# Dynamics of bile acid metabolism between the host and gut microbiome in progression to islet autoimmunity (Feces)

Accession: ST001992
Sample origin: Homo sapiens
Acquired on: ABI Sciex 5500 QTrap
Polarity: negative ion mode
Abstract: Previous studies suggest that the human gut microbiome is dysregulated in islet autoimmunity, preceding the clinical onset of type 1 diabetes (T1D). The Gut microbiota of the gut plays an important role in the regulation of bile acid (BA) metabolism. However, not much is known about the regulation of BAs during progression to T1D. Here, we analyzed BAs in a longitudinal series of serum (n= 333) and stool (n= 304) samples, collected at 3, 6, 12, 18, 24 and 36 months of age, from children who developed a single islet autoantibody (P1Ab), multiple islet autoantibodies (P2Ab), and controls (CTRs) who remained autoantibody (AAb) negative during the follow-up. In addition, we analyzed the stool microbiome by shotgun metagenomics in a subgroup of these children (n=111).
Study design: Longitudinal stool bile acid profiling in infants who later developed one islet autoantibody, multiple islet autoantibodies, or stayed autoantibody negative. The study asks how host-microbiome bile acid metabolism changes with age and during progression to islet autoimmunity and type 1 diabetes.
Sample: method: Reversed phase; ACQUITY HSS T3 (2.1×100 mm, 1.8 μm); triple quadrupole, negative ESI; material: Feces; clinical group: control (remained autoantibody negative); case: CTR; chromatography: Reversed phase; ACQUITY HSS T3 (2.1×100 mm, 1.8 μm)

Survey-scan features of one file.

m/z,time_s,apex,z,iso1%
74.009,400,1.3e3,-,-
74.007,401,1.4e3,-,-
80.004,411,6.1e3,-,-
106.900,411,1.7e3,-,-
74.009,411,5.2e2,-,-
74.010,412,6.8e2,-,-
74.010,423,4.8e2,-,-
74.011,426,3.3e2,-,-
331.200,430,1.8e2,-,-
331.200,456,1.1e2,-,-
74.012,457,6.0e2,-,-
74.011,457,4.9e2,-,-
74.012,468,7.3e3,-,-
74.011,469,7.5e3,-,-
74.003,488,5.5e2,-,-
387.200,491,3.1e3,-,-
80.005,493,2.3e3,-,-
387.201,499,9.6e2,-,-
74.003,501,1.5e4,-,-
387.201,507,2.3e3,-,-
387.200,507,1.6e3,-,-
123.100,516,6.0e2,-,-
387.201,517,2.7e3,-,-
387.200,517,1.6e3,-,-
371.200,530,1.0e5,-,-
387.201,534,2.9e4,-,-
387.200,536,3.1e4,-,-
74.003,543,2.9e2,-,-
74.004,543,2.7e2,-,-
375.300,549,2.5e2,-,-
371.200,550,1.2e4,-,-
123.100,551,2.0e6,-,-
387.201,551,1.7e3,-,-
74.004,557,4.4e3,-,-
371.200,559,9.7e3,-,-
375.300,562,6.7e2,-,-
74.004,571,4.2e2,-,-
74.005,572,4.1e2,-,-
375.301,580,2.1e4,-,-
375.300,580,1.9e4,-,-
